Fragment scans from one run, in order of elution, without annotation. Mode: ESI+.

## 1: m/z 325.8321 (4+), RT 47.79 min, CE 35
peaks <- data.frame(mz_values = c(159.9012, 248.3181, 268.3597, 269.5282, 279.2549, 298.2921, 307.1302),
  intensity_values = c(692, 878, 569, 1000, 693, 813, 751))

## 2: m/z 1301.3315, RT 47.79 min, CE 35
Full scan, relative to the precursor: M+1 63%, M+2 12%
peaks <- data.frame(mz_values = c(873.7375, 979.8210, 1030.2496),
  intensity_values = c(553, 970, 1000))

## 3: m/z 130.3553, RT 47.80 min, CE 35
peaks <- data.frame(mz_values = c(74.0440, 83.8657, 89.0266, 118.9442),
  intensity_values = c(71, 1000, 78, 42))

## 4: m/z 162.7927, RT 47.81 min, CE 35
peaks <- data.frame(mz_values = c(81.1081, 105.0616, 120.0795, 144.0432, 145.1027),
  intensity_values = c(320, 262, 349, 313, 1000))

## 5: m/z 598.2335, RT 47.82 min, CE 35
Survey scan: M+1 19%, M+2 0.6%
peaks <- data.frame(mz_values = c(252.1901, 270.2190, 416.2782, 434.2585, 452.2425, 554.3878),
  intensity_values = c(103, 146, 311, 1000, 135, 45))

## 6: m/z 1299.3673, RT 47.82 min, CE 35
peaks <- data.frame(mz_values = c(557.2668, 1020.1663),
  intensity_values = c(1000, 511))

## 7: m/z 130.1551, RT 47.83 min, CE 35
peaks <- data.frame(mz_values = c(73.9725, 83.8882, 112.1406),
  intensity_values = c(92, 1000, 45))

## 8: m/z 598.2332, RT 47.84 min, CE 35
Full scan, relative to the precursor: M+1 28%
peaks <- data.frame(mz_values = c(252.1884, 270.1837, 416.2534, 434.2319, 452.2637, 554.2844),
  intensity_values = c(104, 138, 311, 1000, 157, 47))

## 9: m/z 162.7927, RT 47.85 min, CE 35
peaks <- data.frame(mz_values = c(83.0014, 107.0156, 121.0209, 128.0721, 129.9687, 133.9086, 135.0459, 145.0187, 148.0723),
  intensity_values = c(255, 202, 439, 167, 220, 203, 377, 1000, 257))

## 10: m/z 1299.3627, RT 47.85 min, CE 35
peaks <- data.frame(mz_values = c(757.6346),
  intensity_values = c(1000))

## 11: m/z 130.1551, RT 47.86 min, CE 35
peaks <- data.frame(mz_values = c(74.0047, 83.8934, 88.9711, 112.0784),
  intensity_values = c(42, 1000, 42, 42))

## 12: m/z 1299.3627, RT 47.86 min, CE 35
peaks <- data.frame(mz_values = c(651.1780, 705.2727, 783.1348, 969.6979, 1215.0073, 1242.2480, 1283.3823),
  intensity_values = c(206, 635, 212, 292, 263, 468, 1000))

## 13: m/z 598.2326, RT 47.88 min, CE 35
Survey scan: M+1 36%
peaks <- data.frame(mz_values = c(252.1020, 270.2337, 416.2551, 434.2339, 452.2733, 554.4042),
  intensity_values = c(101, 143, 305, 1000, 134, 45))

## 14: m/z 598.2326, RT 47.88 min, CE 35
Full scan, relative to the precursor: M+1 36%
peaks <- data.frame(mz_values = c(252.1702, 270.1978, 416.2939, 417.3062, 434.2828, 435.2963, 452.3110, 453.2935, 554.2907),
  intensity_values = c(94, 132, 274, 61, 1000, 219, 147, 38, 42))

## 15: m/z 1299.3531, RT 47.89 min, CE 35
peaks <- data.frame(mz_values = c(1024.9159),
  intensity_values = c(1000))

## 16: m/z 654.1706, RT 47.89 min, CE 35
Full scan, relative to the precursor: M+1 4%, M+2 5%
peaks <- data.frame(mz_values = c(271.0830, 272.0654, 273.1177, 274.1758, 435.1912, 477.2499, 519.2032, 520.1711, 521.1247, 522.1584, 565.9039, 567.1336, 568.1316),
  intensity_values = c(1000, 913, 655, 177, 52, 43, 132, 333, 958, 520, 33, 97, 65))

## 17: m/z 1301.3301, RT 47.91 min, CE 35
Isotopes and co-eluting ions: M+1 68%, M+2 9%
peaks <- data.frame(mz_values = c(849.8851, 1240.3979),
  intensity_values = c(1000, 542))

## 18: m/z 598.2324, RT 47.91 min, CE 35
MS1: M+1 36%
peaks <- data.frame(mz_values = c(252.1390, 270.1977, 416.3019, 417.2825, 434.2766, 435.2780, 452.2507, 453.3157, 554.2968),
  intensity_values = c(96, 137, 270, 65, 1000, 195, 147, 42, 53))

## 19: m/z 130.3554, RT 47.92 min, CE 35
peaks <- data.frame(mz_values = c(73.9897, 83.9424, 88.9057, 101.9828, 110.0122, 112.0367, 118.9189),
  intensity_values = c(192, 1000, 52, 33, 127, 43, 41))

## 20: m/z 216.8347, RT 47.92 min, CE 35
peaks <- data.frame(mz_values = c(188.1571, 198.3410),
  intensity_values = c(1000, 523))

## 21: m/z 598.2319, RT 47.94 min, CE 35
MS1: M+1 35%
peaks <- data.frame(mz_values = c(252.1822, 270.1673, 271.2551, 408.4455, 416.3130, 417.2911, 434.3033, 435.2828, 452.2803, 453.2765, 455.1865, 554.3071, 555.4025),
  intensity_values = c(102, 125, 36, 32, 278, 113, 1000, 396, 204, 82, 35, 69, 42))

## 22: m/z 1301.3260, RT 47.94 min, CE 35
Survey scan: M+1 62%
peaks <- data.frame(mz_values = c(367.4189, 519.0955, 651.2346, 652.1663, 1021.5518, 1126.2375, 1196.6161),
  intensity_values = c(575, 656, 539, 1000, 668, 431, 527))

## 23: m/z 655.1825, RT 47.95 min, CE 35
peaks <- data.frame(mz_values = c(271.0811, 272.1657, 273.1076, 274.0592, 275.1827, 302.0602, 405.3397, 477.4397, 503.0075, 520.4062, 521.1198, 522.1308, 523.2614, 569.1739),
  intensity_values = c(600, 771, 1000, 384, 153, 31, 48, 34, 30, 87, 295, 530, 759, 102))

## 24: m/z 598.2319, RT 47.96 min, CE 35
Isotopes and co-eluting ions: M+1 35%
peaks <- data.frame(mz_values = c(252.2219, 253.1183, 270.1800, 271.2716, 416.3007, 417.2903, 434.2256, 435.3154, 436.3188, 452.3358, 453.3359, 454.2291, 456.2941, 555.3863),
  intensity_values = c(91, 75, 128, 149, 86, 253, 435, 1000, 193, 132, 262, 112, 66, 136))

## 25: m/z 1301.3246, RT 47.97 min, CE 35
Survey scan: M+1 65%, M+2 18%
peaks <- data.frame(mz_values = c(519.6835, 651.3946, 986.5317, 1139.7407, 1169.8901, 1284.4895),
  intensity_values = c(209, 1000, 332, 369, 264, 457))

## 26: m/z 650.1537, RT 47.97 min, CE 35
peaks <- data.frame(mz_values = c(632.5118),
  intensity_values = c(1000))

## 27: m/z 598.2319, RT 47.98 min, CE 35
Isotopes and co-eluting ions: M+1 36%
peaks <- data.frame(mz_values = c(252.1119, 253.1660, 271.2026, 272.0595, 416.2892, 417.2599, 434.1888, 435.3041, 436.3729, 452.3345, 453.2814, 454.2761, 537.2885, 555.3895),
  intensity_values = c(36, 62, 100, 36, 36, 241, 329, 1000, 164, 83, 224, 65, 43, 92))

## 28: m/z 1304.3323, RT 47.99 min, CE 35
peaks <- data.frame(mz_values = c(1303.8998),
  intensity_values = c(1000))

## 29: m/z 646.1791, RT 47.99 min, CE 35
peaks <- data.frame(mz_values = c(425.2987),
  intensity_values = c(1000))

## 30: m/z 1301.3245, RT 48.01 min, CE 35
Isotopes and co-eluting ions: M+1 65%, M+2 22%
peaks <- data.frame(mz_values = c(651.0696, 707.1855, 1214.2706, 1259.2543),
  intensity_values = c(1000, 308, 332, 383))

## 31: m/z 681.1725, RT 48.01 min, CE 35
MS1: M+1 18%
peaks <- data.frame(mz_values = c(286.0724, 301.1183, 463.1553, 505.1956, 549.1431, 595.1564),
  intensity_values = c(100, 1000, 61, 39, 525, 87))

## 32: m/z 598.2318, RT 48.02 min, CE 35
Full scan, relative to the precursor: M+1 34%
peaks <- data.frame(mz_values = c(252.1585, 270.2306, 271.2297, 416.2975, 417.2542, 418.3061, 434.2252, 435.3173, 436.3412, 452.3137, 453.2917, 454.2891, 555.3899, 556.4119),
  intensity_values = c(108, 88, 76, 107, 251, 114, 346, 1000, 367, 75, 181, 96, 88, 68))

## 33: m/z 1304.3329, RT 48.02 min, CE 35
peaks <- data.frame(mz_values = c(1127.2551),
  intensity_values = c(1000))

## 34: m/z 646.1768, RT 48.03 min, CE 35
peaks <- data.frame(mz_values = c(203.1010, 602.4370, 609.3904),
  intensity_values = c(751, 1000, 750))

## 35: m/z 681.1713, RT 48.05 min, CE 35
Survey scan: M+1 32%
peaks <- data.frame(mz_values = c(286.0996, 301.0852, 463.1944, 505.2062, 549.1340, 595.1038),
  intensity_values = c(88, 1000, 57, 42, 508, 79))

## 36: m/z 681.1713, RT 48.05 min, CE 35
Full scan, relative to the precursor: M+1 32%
peaks <- data.frame(mz_values = c(286.1182, 301.1523, 302.1342, 463.1297, 505.1754, 549.1709, 550.1628, 595.1359),
  intensity_values = c(85, 1000, 90, 44, 45, 538, 77, 84))

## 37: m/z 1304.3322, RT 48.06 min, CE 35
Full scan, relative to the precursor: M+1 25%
peaks <- data.frame(mz_values = c(916.9788, 1112.5343, 1179.6278),
  intensity_values = c(604, 1000, 668))

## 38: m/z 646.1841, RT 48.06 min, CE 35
peaks <- data.frame(mz_values = c(312.0828, 383.1248, 496.1762, 503.2402, 514.3814, 611.1526, 628.2422),
  intensity_values = c(420, 1000, 504, 542, 460, 380, 505))

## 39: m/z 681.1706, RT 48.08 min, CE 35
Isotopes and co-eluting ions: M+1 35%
peaks <- data.frame(mz_values = c(286.1883, 301.1426, 463.1065, 505.2101, 549.2350, 595.2178),
  intensity_values = c(86, 1000, 57, 39, 505, 74))

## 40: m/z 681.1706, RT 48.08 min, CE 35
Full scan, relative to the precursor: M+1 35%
peaks <- data.frame(mz_values = c(286.1414, 301.1475, 302.2361, 463.1360, 505.1598, 549.1624, 550.1602, 595.1414),
  intensity_values = c(97, 1000, 72, 49, 41, 539, 56, 87))

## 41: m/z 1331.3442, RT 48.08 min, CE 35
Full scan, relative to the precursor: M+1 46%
peaks <- data.frame(mz_values = c(454.2385, 622.5122, 676.6041),
  intensity_values = c(708, 702, 1000))

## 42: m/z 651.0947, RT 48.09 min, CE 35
peaks <- data.frame(mz_values = c(271.1251, 433.1262, 475.1772, 519.2475, 565.1318),
  intensity_values = c(1000, 51, 36, 604, 56))

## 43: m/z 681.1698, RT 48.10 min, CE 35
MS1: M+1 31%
peaks <- data.frame(mz_values = c(286.1663, 301.1660, 302.1914, 463.1714, 505.2265, 549.1625, 550.1827, 595.1624),
  intensity_values = c(90, 1000, 44, 48, 44, 547, 39, 86))

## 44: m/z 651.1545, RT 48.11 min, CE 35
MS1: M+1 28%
peaks <- data.frame(mz_values = c(271.0964, 272.0787, 273.0904, 434.2458, 435.2596, 477.3076, 519.2139, 520.1823, 521.1714, 567.2888),
  intensity_values = c(950, 686, 625, 51, 50, 47, 166, 282, 1000, 126))

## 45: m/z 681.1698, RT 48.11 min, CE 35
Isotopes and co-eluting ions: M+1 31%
peaks <- data.frame(mz_values = c(286.0833, 287.1061, 288.1826, 301.1297, 302.1404, 303.2081, 465.2178, 507.2245, 549.1453, 550.1744, 551.1165, 596.6935, 597.3468, 665.2164),
  intensity_values = c(100, 75, 52, 1000, 760, 600, 74, 42, 132, 249, 830, 57, 108, 35))

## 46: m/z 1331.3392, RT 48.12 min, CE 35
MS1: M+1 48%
peaks <- data.frame(mz_values = c(1081.9321),
  intensity_values = c(1000))

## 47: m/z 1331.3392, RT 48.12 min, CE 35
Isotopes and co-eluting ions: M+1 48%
peaks <- data.frame(mz_values = c(764.4883, 1003.3998, 1313.6705),
  intensity_values = c(951, 807, 1000))

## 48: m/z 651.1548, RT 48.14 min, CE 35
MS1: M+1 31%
peaks <- data.frame(mz_values = c(271.0682, 272.0773, 273.1636, 435.1362, 477.2760, 519.2585, 520.3130, 521.2844, 567.2044),
  intensity_values = c(1000, 623, 587, 64, 58, 168, 346, 870, 108))

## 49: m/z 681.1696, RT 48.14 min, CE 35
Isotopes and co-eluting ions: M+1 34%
peaks <- data.frame(mz_values = c(258.2146, 286.1604, 287.1127, 288.1494, 301.0972, 302.1265, 303.1924, 465.2246, 507.2465, 549.2637, 550.1788, 551.1665, 596.2801, 597.2059),
  intensity_values = c(44, 104, 67, 66, 1000, 817, 747, 79, 70, 191, 255, 887, 60, 161))

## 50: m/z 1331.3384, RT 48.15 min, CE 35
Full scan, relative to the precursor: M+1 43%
peaks <- data.frame(mz_values = c(573.3099, 651.2682, 1167.3026, 1282.9026),
  intensity_values = c(837, 669, 666, 1000))

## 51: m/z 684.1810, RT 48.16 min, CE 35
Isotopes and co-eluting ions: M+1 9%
peaks <- data.frame(mz_values = c(286.1429, 287.0854, 288.1669, 301.1371, 302.1817, 303.1407, 304.2114, 465.1541, 507.2121, 549.1453, 550.2968, 551.2357, 552.2718, 597.1131),
  intensity_values = c(99, 74, 66, 1000, 797, 759, 73, 65, 61, 127, 324, 890, 155, 179))

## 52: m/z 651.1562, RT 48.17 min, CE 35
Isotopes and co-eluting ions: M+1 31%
peaks <- data.frame(mz_values = c(271.1178, 433.2009, 475.2509, 519.1281, 565.2076),
  intensity_values = c(1000, 61, 32, 647, 63))

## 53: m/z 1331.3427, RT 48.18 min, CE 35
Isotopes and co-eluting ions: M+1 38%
peaks <- data.frame(mz_values = c(681.0269, 1300.7998),
  intensity_values = c(1000, 881))

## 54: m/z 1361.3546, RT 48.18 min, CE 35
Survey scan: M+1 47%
peaks <- data.frame(mz_values = c(1046.2483),
  intensity_values = c(1000))

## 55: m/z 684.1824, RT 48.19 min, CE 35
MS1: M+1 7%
peaks <- data.frame(mz_values = c(286.1288, 287.1673, 288.1221, 301.1351, 302.1546, 303.1405, 304.2094, 465.1561, 507.1749, 549.2017, 550.3228, 551.2117, 552.1697, 597.1672),
  intensity_values = c(113, 85, 75, 1000, 911, 812, 123, 66, 70, 159, 316, 943, 217, 189))

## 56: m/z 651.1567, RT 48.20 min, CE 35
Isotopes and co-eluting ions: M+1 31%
peaks <- data.frame(mz_values = c(271.1287, 433.1484, 475.1548, 519.1472, 565.1367),
  intensity_values = c(1000, 55, 34, 630, 60))

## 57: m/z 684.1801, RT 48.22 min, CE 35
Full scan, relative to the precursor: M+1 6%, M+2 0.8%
peaks <- data.frame(mz_values = c(286.0912, 287.1306, 288.1381, 301.1782, 302.1720, 303.1478, 304.2150, 465.1473, 507.2185, 549.1871, 550.2184, 551.1971, 552.2750, 597.1715),
  intensity_values = c(108, 84, 67, 1000, 940, 732, 115, 66, 55, 138, 278, 946, 200, 132))

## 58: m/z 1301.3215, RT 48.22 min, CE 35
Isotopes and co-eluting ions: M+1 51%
peaks <- data.frame(mz_values = c(620.5599),
  intensity_values = c(1000))

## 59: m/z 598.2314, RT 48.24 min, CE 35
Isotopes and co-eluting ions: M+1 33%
peaks <- data.frame(mz_values = c(252.1163, 270.1482, 416.2485, 434.2532, 452.2435, 554.3395),
  intensity_values = c(174, 133, 308, 1000, 125, 39))

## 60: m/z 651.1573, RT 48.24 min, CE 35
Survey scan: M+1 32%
peaks <- data.frame(mz_values = c(271.1062, 433.1692, 475.2397, 519.1194, 565.0944),
  intensity_values = c(1000, 50, 33, 620, 59))

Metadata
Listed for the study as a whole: Petroselinum crispum, blank sample
Instrument: LTQ-FT (Thermo Fisher Scientific)
Sample: tissue: shoot; cultivar: Paramount; treatment: cultivation shelf grown; organism: Petroselinum crispum
Project: LC-MS analysis of parsley
Repository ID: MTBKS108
